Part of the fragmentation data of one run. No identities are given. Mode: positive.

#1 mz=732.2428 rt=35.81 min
715.7604 (2.5)
714.6520 (3.3)
669.1488 (18.2)
653.2449 (3.5)
591.7438 (4.1)
547.2767 (4.8)
447.1144 (20.4)
446.1595 (8.4)
445.0683 (7.2)
431.1748 (14.3)
430.1261 (4.9)
429.0800 (4.7)
373.0816 (10.6)
372.1434 (6.2)
371.1552 (10.8)
357.0212 (3.6)
356.0983 (4.9)
355.0692 (4.9)
223.1917 (3.6)
184.0356 (100.0)

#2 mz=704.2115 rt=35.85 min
696.1035 (8.7)
687.3970 (46.6)
686.5773 (84.7)
685.8023 (63.6)
669.1889 (25.4)
668.2961 (9.0)
661.2629 (13.1)
659.5682 (13.5)
648.2625 (9.2)
646.4197 (10.5)
644.5455 (27.0)
627.4522 (9.1)
623.5681 (10.6)
619.1252 (9.1)
616.2631 (8.3)
606.5675 (17.8)
575.4886 (8.7)
563.5807 (37.5)
519.3650 (42.4)
510.3606 (10.0)
447.1516 (10.9)
445.3690 (9.5)
417.3035 (8.5)
373.0350 (18.9)
356.1612 (7.9)
197.1071 (7.9)
185.0246 (8.7)
183.9801 (100.0)

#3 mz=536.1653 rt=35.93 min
415.0363 (40.6)
359.0282 (15.7)
355.0700 (3.2)
344.9759 (26.1)
341.0177 (10.0)
326.9657 (8.5)
299.0616 (100.0)
281.0510 (82.9)
239.0948 (5.6)
225.0426 (4.1)
223.0631 (11.5)
221.0838 (14.9)
167.0552 (12.8)
149.0447 (61.3)
147.0652 (5.2)

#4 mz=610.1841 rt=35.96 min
489.0534 (2.0)
418.9953 (7.0)
415.0367 (9.7)
400.9841 (12.3)
355.0695 (100.0)
344.9756 (4.8)
299.0615 (20.4)
285.0094 (30.5)
281.0511 (14.9)
266.9987 (5.9)
239.0945 (13.2)
221.0840 (27.8)
167.0557 (3.7)
149.0447 (14.1)

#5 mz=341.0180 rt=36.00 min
325.9602 (13.5)
324.9671 (32.1)
324.2014 (9.7)
323.2239 (100.0)
322.2879 (20.3)
305.2720 (5.1)
297.0433 (10.4)
296.1308 (13.1)
295.1701 (8.0)
284.3394 (5.7)
282.7870 (33.6)
281.2113 (62.1)
275.2225 (5.9)
267.1257 (16.4)
265.2507 (7.2)
253.0908 (11.2)
221.2324 (4.7)
215.2186 (5.1)
211.1087 (5.7)
193.1789 (7.1)
179.0870 (5.0)
171.1316 (9.5)
165.0710 (5.7)
151.0553 (5.4)
139.1232 (5.3)
137.0372 (16.4)
123.0315 (6.7)
113.0433 (4.9)

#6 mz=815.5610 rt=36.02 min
799.5626 (5.6)
798.6329 (39.4)
780.5673 (5.2)
753.6125 (2.2)
739.8064 (2.5)
735.5452 (2.3)
716.5673 (2.5)
675.5770 (4.0)
657.6116 (2.3)
644.5636 (2.3)
631.6559 (100.0)
630.7107 (7.6)
629.7234 (2.9)
337.2994 (3.7)
184.0429 (20.4)

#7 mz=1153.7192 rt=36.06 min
1136.5668 (87.9)
1135.5320 (100.0)
1118.6735 (35.8)
1117.0439 (45.0)
1108.7543 (40.6)
1091.6465 (25.4)
1068.7207 (40.7)
1066.0513 (29.2)
1059.5640 (26.1)
1025.8005 (51.4)
1022.5140 (32.0)
1013.5306 (31.3)
988.2815 (23.0)
983.3704 (32.9)
959.4829 (33.8)
915.4084 (65.9)
906.8710 (41.9)
851.4331 (27.6)
849.4069 (37.1)
846.6774 (84.6)
811.7545 (42.7)
777.3494 (28.1)
703.8536 (24.7)
683.7629 (24.6)
615.5634 (26.0)
444.4464 (28.1)
439.6973 (23.6)
313.2306 (27.1)

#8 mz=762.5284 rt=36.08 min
745.5599 (2.2)
744.5396 (10.2)
719.4905 (2.8)
621.5148 (28.1)
577.5618 (100.0)
481.3267 (3.6)
313.3843 (2.9)
283.1099 (2.1)
183.9837 (14.9)

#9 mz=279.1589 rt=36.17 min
262.1457 (4.1)
261.1223 (27.7)
251.1002 (2.7)
243.2624 (7.7)
237.1033 (3.7)
233.1941 (3.2)
221.1045 (6.1)
219.1078 (4.2)
204.9957 (100.0)
193.1702 (2.5)
167.0248 (8.3)
165.1044 (2.7)
151.0399 (2.5)
148.9644 (27.0)
139.1742 (2.9)

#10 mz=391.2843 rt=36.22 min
373.2281 (6.8)
279.0904 (99.4)
261.0960 (20.6)
260.0418 (2.5)
233.1495 (3.1)
166.9379 (19.7)
148.9526 (100.0)
113.0274 (36.3)

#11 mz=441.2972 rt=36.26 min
424.3659 (49.1)
423.4011 (100.0)
398.3970 (8.3)
397.2131 (7.1)
396.3586 (37.6)
395.3681 (16.8)
385.3716 (47.0)
383.3706 (12.8)
382.4417 (8.8)
381.2719 (22.3)
378.3051 (9.7)
371.0243 (9.5)
367.2731 (12.8)
353.1750 (7.0)
342.1862 (7.8)
341.2765 (7.7)
329.2630 (12.8)
321.2674 (11.0)
315.1021 (34.5)
311.1241 (11.7)
301.2380 (16.2)
287.2747 (8.9)
283.2212 (57.1)
269.2217 (69.0)
267.1478 (17.2)
265.2223 (8.9)
129.0676 (29.5)
111.0818 (8.0)

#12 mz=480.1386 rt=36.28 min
471.7456 (4.8)
464.8641 (4.9)
463.1728 (100.0)
462.4984 (75.7)
461.5330 (22.7)
447.3224 (5.3)
436.5122 (3.7)
435.3503 (73.3)
434.5185 (5.0)
431.1070 (6.6)
422.3873 (4.5)
420.2682 (14.4)
417.3507 (24.1)
406.2835 (4.7)
381.3242 (3.7)
373.1364 (6.9)
362.2792 (3.1)
352.3543 (5.4)
350.3253 (18.4)
342.2762 (3.3)
290.2176 (4.0)
265.3063 (4.0)
253.1176 (4.5)
247.2350 (3.8)
220.1561 (5.0)
179.1960 (3.5)
151.1339 (3.4)
122.9670 (4.3)

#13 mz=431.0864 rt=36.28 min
431.0865 (17.9)
361.0260 (100.0)
360.0292 (18.5)
359.0282 (18.6)
344.9935 (2.4)
343.0155 (67.2)
342.0182 (11.3)
341.0178 (13.7)
326.9833 (5.4)
320.9189 (4.7)
318.9229 (2.5)
312.2964 (2.0)
311.2942 (7.3)
227.0385 (2.3)
225.0428 (3.8)
210.9499 (14.2)
208.9528 (28.0)
169.0517 (2.8)
167.0553 (6.0)
151.0415 (9.4)
150.0441 (3.3)
149.0448 (29.1)
147.0657 (2.4)
98.9842 (86.9)

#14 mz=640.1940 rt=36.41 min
623.4509 (46.7)
622.5382 (62.7)
621.5370 (36.1)
605.8091 (11.8)
595.2671 (100.0)
594.6217 (34.1)
585.4484 (11.8)
584.3500 (31.9)
583.2479 (56.8)
582.4343 (10.3)
579.7156 (13.6)
578.4351 (10.4)
577.4974 (41.0)
576.6257 (22.8)
559.4813 (17.8)
551.5566 (12.2)
535.1297 (67.3)
503.2752 (15.4)
475.2060 (20.6)
455.3931 (43.0)
373.1420 (31.5)
371.1505 (70.7)
354.9732 (60.3)
299.1035 (34.9)
297.0646 (92.6)
283.2788 (10.0)
282.3266 (9.9)
281.0991 (87.7)

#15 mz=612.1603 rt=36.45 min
420.9920 (8.6)
417.0343 (13.2)
415.0297 (3.7)
402.9822 (11.3)
400.9849 (4.8)
357.0674 (100.0)
356.0700 (34.2)
355.0695 (66.8)
344.9735 (3.3)
301.0600 (15.5)
300.0626 (6.8)
299.0616 (18.6)
287.0067 (18.4)
286.0075 (6.5)
285.0091 (33.6)
283.0482 (9.0)
282.0498 (4.0)
281.0504 (15.9)
266.9965 (4.7)
241.0923 (4.9)
240.0966 (3.6)
239.0947 (12.5)
223.0804 (12.5)
222.0846 (10.7)
221.0840 (30.7)
167.0550 (4.9)
151.0415 (4.9)
149.0449 (23.3)

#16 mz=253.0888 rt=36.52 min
236.1700 (5.2)
235.0919 (87.2)
225.1421 (6.8)
217.1294 (19.6)
210.9890 (100.0)
208.1890 (5.6)
207.2115 (11.4)
197.1581 (9.5)
195.9640 (5.7)
194.9584 (91.7)
192.9540 (27.7)
191.0772 (2.5)
179.2134 (4.3)
177.0628 (6.7)
175.1214 (10.0)
169.0012 (10.6)
167.0787 (2.4)
161.0501 (2.4)
151.1226 (2.3)
147.1021 (2.4)
139.1326 (3.3)
137.1539 (2.8)
129.1692 (7.1)
127.1069 (5.2)
123.0626 (6.6)
119.1402 (2.9)
115.0750 (2.5)
97.1324 (3.8)

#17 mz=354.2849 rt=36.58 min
337.2164 (33.8)
336.1861 (9.5)
309.1764 (6.0)
267.0038 (9.3)
175.0829 (70.0)
103.0498 (100.0)

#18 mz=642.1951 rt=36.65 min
625.4426 (18.8)
624.4806 (59.7)
623.5231 (33.1)
606.3616 (16.4)
597.2229 (100.0)
596.2766 (40.2)
579.5756 (43.9)
565.1487 (18.9)
561.4614 (24.1)
539.3062 (23.5)
538.2464 (25.2)
537.2337 (21.7)
505.3255 (18.5)
396.4740 (13.2)
373.0809 (39.7)
372.1478 (18.4)
371.0280 (16.5)
357.0705 (27.8)
356.1569 (31.0)
355.2050 (21.9)
342.3109 (13.8)
299.0841 (35.1)
297.9734 (23.7)
297.0972 (25.5)
283.0550 (38.8)
282.0570 (16.6)
280.9909 (43.5)
177.1431 (14.8)

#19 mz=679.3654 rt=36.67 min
662.5973 (60.4)
661.7063 (100.0)
644.3935 (12.0)
643.6589 (16.6)
641.8080 (10.3)
634.6782 (11.0)
621.7551 (23.3)
619.4854 (22.7)
615.5090 (11.0)
598.6376 (11.8)
593.2538 (23.7)
591.4630 (10.9)
582.5275 (10.9)
576.3157 (19.2)
575.2570 (60.8)
573.4686 (11.5)
565.6724 (12.4)
563.4602 (14.0)
538.4725 (10.9)
533.4647 (13.8)
505.5093 (10.2)
494.3897 (46.4)
473.4241 (11.6)
465.4217 (11.9)
419.2899 (12.4)
397.2920 (10.2)
341.1927 (22.0)
292.2742 (10.5)

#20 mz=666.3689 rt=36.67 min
621.3098 (100.0)
565.2478 (14.1)
509.1848 (36.4)
453.1226 (9.1)
433.1548 (6.2)
335.1768 (9.8)
279.1146 (9.9)
271.2056 (6.9)
223.0517 (3.8)
215.1428 (2.2)

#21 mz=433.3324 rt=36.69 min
377.0901 (3.8)
321.0274 (2.6)
313.2736 (4.5)
244.9976 (10.4)
210.9501 (8.5)
208.9527 (8.1)
149.0234 (17.2)
147.1165 (5.0)
98.9842 (100.0)

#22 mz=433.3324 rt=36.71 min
416.3455 (17.9)
415.2784 (33.7)
388.2076 (21.6)
377.1463 (54.2)
373.2166 (9.0)
370.2897 (7.0)
345.1527 (17.9)
344.0267 (6.6)
335.1588 (11.4)
322.8558 (77.7)
321.8464 (10.3)
320.8696 (100.0)
318.9096 (20.4)
309.1684 (7.4)
307.1693 (51.8)
293.1790 (93.3)
289.0673 (71.7)
279.1596 (12.7)
275.1091 (72.8)
274.2630 (9.6)
269.0966 (7.8)
210.9333 (14.3)
167.0479 (10.9)
149.0319 (12.1)
141.0009 (53.9)
127.0768 (55.5)
99.0713 (16.5)
85.1198 (30.8)

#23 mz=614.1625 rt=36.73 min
597.0795 (100.0)
595.9031 (13.2)
569.4667 (6.9)
567.3225 (3.3)
555.5944 (4.7)
554.2156 (4.6)
551.5361 (10.9)
550.5905 (3.5)
533.4547 (5.8)
501.6991 (2.7)
415.2775 (3.0)
375.2030 (2.8)
374.1989 (3.5)
373.1117 (20.5)
372.1455 (2.9)
371.0593 (8.3)
367.2196 (2.7)
358.9923 (19.3)
358.0985 (12.1)
357.0343 (24.8)
355.1605 (5.3)
301.0046 (5.0)
299.0858 (21.4)
298.1760 (7.7)
297.0629 (13.3)
283.0263 (13.5)
281.9646 (7.0)
281.0573 (11.4)

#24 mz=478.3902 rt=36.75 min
434.9646 (62.7)
381.9306 (51.3)
329.2459 (47.7)
320.3142 (44.8)
296.7494 (47.7)
233.0467 (44.6)
123.0810 (73.4)
115.0752 (90.6)
113.0590 (81.4)
100.1123 (100.0)
97.0645 (76.2)

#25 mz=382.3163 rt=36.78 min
382.3187 (10.5)
336.1694 (3.4)
302.7104 (3.4)
236.2814 (3.9)
235.1515 (3.3)
222.2607 (3.0)
182.0648 (3.8)
169.9683 (3.2)
165.0468 (3.7)
112.0480 (3.2)
109.1018 (3.6)
103.9963 (3.3)
103.0754 (100.0)
100.1262 (2.7)
100.1124 (5.0)
95.0860 (4.2)

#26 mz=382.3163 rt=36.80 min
365.3265 (12.1)
364.2747 (17.3)
347.3285 (3.3)
346.3492 (6.6)
337.3051 (25.5)
336.2758 (2.4)
324.3228 (2.7)
322.2727 (3.9)
319.0592 (3.4)
277.3100 (2.5)
175.8079 (3.8)
175.0355 (50.5)
103.0126 (100.0)

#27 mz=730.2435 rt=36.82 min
686.7000 (4.2)
677.5392 (4.8)
646.0623 (4.3)
604.5252 (4.7)
589.4822 (30.0)
490.7362 (4.1)
481.8397 (3.6)
312.7050 (3.7)
277.2160 (24.7)
237.2681 (4.1)
184.0732 (100.0)
151.1120 (5.1)

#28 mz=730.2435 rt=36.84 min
713.6619 (5.7)
712.6124 (12.0)
711.7162 (4.8)
687.3369 (4.2)
685.7367 (3.8)
670.6135 (9.0)
669.6644 (2.2)
667.2793 (15.2)
666.3696 (3.9)
649.8813 (2.8)
643.4358 (3.0)
632.6451 (4.6)
631.5206 (3.9)
590.3358 (3.2)
589.5417 (100.0)
557.0486 (2.1)
545.5182 (4.7)
519.1778 (9.2)
445.1105 (45.6)
429.1891 (32.1)
371.1366 (28.7)
355.1118 (25.1)
297.1321 (5.0)
281.1180 (2.2)
223.1521 (9.1)
207.0631 (2.9)
195.0482 (2.4)
184.0282 (9.4)

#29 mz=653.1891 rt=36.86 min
636.4194 (15.2)
635.4617 (100.0)
634.6644 (24.9)
608.4751 (9.8)
607.6232 (24.9)
597.3188 (26.5)
595.4966 (16.4)
594.3225 (10.0)
593.3340 (10.1)
590.6198 (16.7)
589.7293 (19.6)
577.4001 (12.8)
571.5381 (12.9)
559.4919 (9.7)
553.3318 (10.1)
544.6800 (12.1)
468.4248 (12.0)
467.3177 (11.5)
447.2481 (86.7)
391.1769 (18.2)
371.2320 (11.2)
367.3043 (13.7)
353.1735 (10.4)
351.1627 (16.0)
342.2570 (14.1)
227.1293 (9.8)
181.1196 (10.0)
145.0550 (11.2)

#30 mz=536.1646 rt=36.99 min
424.2124 (4.1)
415.0363 (15.8)
359.0282 (11.6)
355.0687 (2.6)
344.9761 (35.1)
341.0178 (8.6)
326.9655 (9.9)
299.0616 (100.0)
283.0296 (2.3)
281.0511 (72.6)
239.0950 (6.3)
225.0426 (9.3)
223.0632 (8.4)
221.0840 (13.6)
167.0553 (14.0)
149.0448 (67.3)
147.0656 (5.5)

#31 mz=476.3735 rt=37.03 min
459.2383 (35.6)
458.3768 (12.1)
443.1562 (3.0)
441.3577 (2.2)
431.2443 (100.0)
413.1859 (7.3)
402.3553 (2.3)
369.1114 (8.3)
346.2500 (3.1)

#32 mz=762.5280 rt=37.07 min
744.5624 (9.7)
706.4869 (2.3)
621.5933 (16.2)
578.4751 (2.8)
577.5415 (100.0)
507.1895 (4.0)
399.2273 (5.0)
183.9772 (15.7)

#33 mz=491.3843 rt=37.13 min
475.0276 (4.4)
474.3395 (19.9)
473.3300 (100.0)
457.5340 (4.1)
455.3834 (5.0)
447.6907 (4.9)
446.4827 (21.3)
445.4057 (13.9)
434.9254 (8.5)
433.8721 (4.7)
433.1893 (6.5)
432.2788 (7.0)
431.1450 (28.6)
429.3331 (5.1)
428.2352 (6.9)
418.1730 (5.2)
417.1763 (8.4)
403.8560 (12.5)
403.0448 (37.7)
402.0598 (4.0)
392.3985 (4.2)
391.6906 (5.8)
389.0908 (8.2)
385.9043 (4.0)
333.2761 (5.8)
307.1420 (5.2)
205.0752 (4.0)
170.0857 (4.7)

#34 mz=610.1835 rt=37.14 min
418.9958 (13.5)
415.0366 (5.5)
400.9851 (24.5)
359.0300 (3.7)
355.0698 (85.5)
344.9769 (13.7)
341.0170 (2.0)
339.0364 (2.9)
326.9657 (2.9)
299.0619 (38.2)
285.0098 (100.0)
281.0512 (31.1)
268.9784 (3.7)
266.9989 (15.3)
239.0949 (23.3)
225.0432 (6.5)
221.0843 (52.4)
184.0753 (2.5)
167.0552 (9.0)
149.0449 (45.5)
147.0652 (3.8)

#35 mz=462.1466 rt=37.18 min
445.9754 (2.0)
445.1249 (100.0)
444.4694 (12.8)
443.3155 (2.3)
417.2622 (6.3)
402.1892 (2.6)
399.2836 (5.1)

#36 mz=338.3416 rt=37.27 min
338.3366 (100.0)
321.2735 (34.2)
320.1920 (14.1)
303.3660 (10.4)
302.2708 (1.0)
296.1606 (2.8)
293.1238 (10.6)
280.1499 (1.1)
278.1168 (2.4)
275.1207 (1.0)
265.2585 (2.2)
264.2039 (2.3)
254.2338 (1.4)
247.2327 (1.3)
240.2145 (3.2)
223.1265 (1.6)
212.2180 (1.5)
209.0427 (1.1)
207.1088 (1.4)
165.1602 (1.7)
156.0639 (1.4)
149.1348 (1.4)
135.0477 (1.5)
125.0722 (1.0)
123.0406 (2.5)
121.0074 (1.4)
111.0706 (1.1)
95.1206 (1.0)

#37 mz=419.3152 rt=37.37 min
401.2453 (6.3)
293.1754 (14.4)
289.0412 (13.2)
279.0525 (2.1)
275.0414 (100.0)
261.0036 (13.6)
166.9639 (2.1)
148.9305 (18.7)
141.0500 (6.4)
127.0441 (46.8)
113.0114 (3.8)
85.1074 (11.0)

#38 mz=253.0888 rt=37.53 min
235.7918 (2.4)
235.1169 (100.0)
225.2169 (5.9)
217.1822 (37.0)
210.9684 (86.3)
210.0321 (3.4)
207.1849 (13.4)
197.2059 (15.5)
195.7986 (4.5)
195.0181 (70.7)
194.1192 (2.9)
193.0801 (24.0)
179.1903 (5.1)
176.9514 (6.5)
175.0956 (4.5)
169.0366 (6.5)
165.1242 (2.5)
159.0924 (3.9)
151.0911 (7.2)
147.1720 (2.7)
141.1259 (7.5)
139.0508 (2.6)
137.0723 (7.7)
134.9822 (2.4)
125.1245 (3.6)
123.1629 (2.9)
121.0233 (4.6)
115.0571 (4.0)

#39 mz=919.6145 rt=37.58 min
901.8177 (100.0)
890.3286 (13.1)
876.3815 (15.6)
874.7322 (21.1)
860.5686 (27.0)
856.6403 (29.5)
847.2094 (13.8)
845.5159 (14.7)
844.4426 (18.8)
833.6592 (24.7)
832.7098 (88.7)
831.6163 (14.3)
770.3883 (15.1)
757.9127 (24.8)
755.7758 (17.2)
738.2104 (14.1)
734.7808 (34.2)
668.5156 (20.6)
647.6516 (16.2)
627.4962 (19.5)
621.6243 (22.1)
615.4432 (16.5)
583.4479 (18.2)
575.6201 (27.3)
555.4310 (17.5)
541.5084 (19.8)
537.4397 (15.7)
505.7203 (16.5)

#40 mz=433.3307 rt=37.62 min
415.2209 (4.1)
377.1960 (2.1)
373.2542 (2.0)
322.8520 (11.6)
320.9061 (13.6)
307.1564 (58.8)
294.1086 (2.2)
293.0956 (72.0)
289.0634 (70.9)
275.0237 (100.0)
261.1745 (3.2)
166.9003 (5.2)
148.9272 (9.9)
141.0645 (71.7)
127.0230 (76.3)
99.0396 (17.1)
85.1067 (46.6)

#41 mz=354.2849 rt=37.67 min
337.2223 (38.4)
336.2023 (11.3)
309.1667 (5.9)
266.9579 (10.7)
175.0431 (75.5)
103.0368 (100.0)

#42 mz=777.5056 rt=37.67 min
777.5047 (11.9)
631.5753 (2.6)
631.5202 (2.4)
578.0809 (3.2)
472.2644 (2.7)
449.2688 (4.3)
385.2733 (39.7)
367.2637 (7.6)
329.2582 (2.8)
313.2735 (100.0)
311.2368 (38.7)
293.2256 (28.3)
283.2429 (5.3)
269.2260 (11.7)
262.3056 (3.6)
227.1781 (3.6)
191.1990 (2.5)
185.7918 (2.9)
185.0773 (11.5)
184.0730 (81.0)
181.0012 (3.9)
155.0101 (7.6)
154.0254 (2.6)
124.9996 (5.3)

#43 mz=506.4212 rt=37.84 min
490.1581 (3.8)
489.3598 (17.5)
488.4117 (31.6)
471.4029 (2.9)
463.2311 (2.7)
461.3374 (100.0)
448.4712 (6.9)
446.3549 (12.2)
443.2867 (19.8)
433.3135 (3.0)
431.0508 (3.1)
427.3047 (2.7)
425.2273 (5.8)
419.3944 (4.9)
409.3341 (2.7)
408.2226 (4.4)
407.2900 (5.8)
363.4400 (2.7)
333.2689 (2.9)
305.1388 (3.2)
284.0563 (3.1)
283.1176 (3.4)
253.0782 (3.7)
250.9500 (4.0)
225.1418 (2.6)
195.0566 (3.9)
155.0712 (15.1)
123.0972 (4.9)

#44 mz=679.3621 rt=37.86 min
662.6100 (57.4)
661.4943 (100.0)
658.1006 (9.4)
643.5577 (18.7)
636.1295 (12.0)
635.3749 (10.3)
634.6710 (28.1)
633.4954 (28.3)
621.4461 (11.9)
619.6066 (9.7)
618.5197 (18.4)
616.0460 (14.0)
602.4808 (22.1)
598.4631 (18.6)
591.5422 (11.2)
585.2643 (13.0)
577.5509 (17.6)
549.3409 (25.2)
538.5673 (14.4)
516.2374 (11.6)
494.4108 (19.4)
485.2822 (10.0)
477.4570 (10.3)
429.2107 (9.5)
413.4792 (12.0)
391.2725 (10.1)
299.3372 (11.0)
184.0902 (12.2)

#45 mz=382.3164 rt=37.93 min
365.3550 (16.8)
364.2412 (22.5)
346.2960 (4.5)
337.2653 (25.1)
324.1581 (2.4)
323.2190 (4.1)
322.0400 (3.4)
319.2818 (3.1)
175.0484 (56.8)
119.0621 (2.0)
103.0678 (100.0)

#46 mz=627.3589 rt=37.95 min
611.4004 (2.4)
610.3870 (9.2)
609.5188 (8.1)
608.5905 (4.5)
591.4315 (2.3)
585.0213 (4.6)
582.3292 (3.2)
581.5818 (3.1)
569.3079 (9.1)
568.3448 (2.5)
567.3301 (4.6)
564.5872 (6.2)
546.4599 (2.3)
542.7817 (2.1)
513.3425 (2.1)
484.7434 (3.0)
453.7326 (2.1)
442.3910 (2.1)
437.2933 (2.4)
395.2867 (4.7)
371.1202 (4.6)
343.2390 (2.4)
342.0818 (5.8)
341.2668 (100.0)
297.1050 (4.0)
269.2505 (9.8)
221.9877 (3.1)
194.9328 (19.2)

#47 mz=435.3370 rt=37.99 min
424.9226 (2.2)
417.2404 (2.3)
322.9131 (2.7)
309.1939 (2.4)
286.9378 (2.1)
267.9428 (2.5)
212.9470 (5.6)
210.9499 (20.3)
208.9522 (7.7)
151.0267 (3.4)
150.0266 (9.5)
149.1330 (2.5)
149.0232 (9.6)
137.1348 (2.6)
123.1167 (4.2)
123.0811 (2.4)
121.9131 (2.4)
109.1016 (6.4)
98.9842 (100.0)

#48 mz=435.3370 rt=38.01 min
418.3169 (29.8)
417.3718 (100.0)
399.4279 (10.3)
377.3806 (10.1)
375.0860 (13.6)
324.9930 (32.2)
324.1562 (13.1)
322.9237 (95.5)
320.8279 (37.2)
309.2181 (32.9)
308.2369 (34.6)
305.2687 (10.7)
295.1874 (35.6)
294.2838 (35.1)
293.1908 (12.2)
291.1776 (83.5)
290.2247 (42.2)
277.1861 (65.4)
276.1346 (42.1)
275.1862 (20.7)
210.8954 (11.3)
155.1254 (7.2)
151.0157 (7.8)
143.1154 (12.9)
142.0514 (47.7)
141.0662 (70.6)
128.0842 (40.9)
127.0154 (68.5)

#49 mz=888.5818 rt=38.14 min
871.6239 (8.4)
870.5623 (44.0)
857.6285 (31.3)
856.7523 (20.0)
830.5656 (10.7)
829.6904 (7.5)
828.2942 (8.1)
825.6804 (24.0)
814.7230 (8.4)
812.8026 (8.5)
807.7966 (6.5)
803.3496 (9.5)
801.6113 (47.7)
800.3434 (44.0)
790.5005 (6.1)
775.3943 (10.3)
752.6093 (5.9)
728.6270 (6.6)
704.4506 (9.5)
703.6553 (100.0)
649.4744 (10.6)
555.6629 (7.4)
511.4706 (12.1)
491.3824 (8.3)
468.2367 (6.7)
456.4075 (52.9)
455.4240 (37.5)
208.1440 (6.6)

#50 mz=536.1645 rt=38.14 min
415.0366 (39.4)
359.0287 (16.1)
355.0710 (3.3)
344.9762 (26.0)
341.0177 (11.0)
326.9659 (7.9)
299.0618 (100.0)
281.0512 (82.8)
239.0951 (6.1)
225.0424 (4.6)
223.0633 (10.0)
221.0841 (13.0)
167.0554 (13.2)
149.0449 (61.7)
147.0656 (5.7)

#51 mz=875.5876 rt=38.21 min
857.6923 (43.0)
845.6897 (11.6)
844.6462 (20.1)
843.6823 (9.3)
831.7253 (8.2)
830.6719 (29.0)
825.4928 (11.2)
819.7383 (8.5)
817.7114 (13.0)
815.6436 (26.6)
801.5806 (7.3)
790.5990 (12.6)
789.5773 (24.0)
788.5132 (28.7)
787.6115 (11.9)
770.6466 (29.2)
756.6666 (9.2)
755.2452 (8.3)
691.3080 (13.5)
690.6152 (100.0)
689.7777 (14.8)
612.3467 (8.5)
599.5839 (7.2)
524.4213 (10.7)
506.2433 (9.2)
489.4070 (7.5)
362.2396 (12.7)
253.1304 (7.6)

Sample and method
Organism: Mus musculus
Mass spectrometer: LTQ Orbitrap Velos Pro
Preparation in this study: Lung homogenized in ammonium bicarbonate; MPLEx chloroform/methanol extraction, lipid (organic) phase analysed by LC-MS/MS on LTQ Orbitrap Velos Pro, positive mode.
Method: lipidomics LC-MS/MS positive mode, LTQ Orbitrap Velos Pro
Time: 4 days
Material: lung
Study: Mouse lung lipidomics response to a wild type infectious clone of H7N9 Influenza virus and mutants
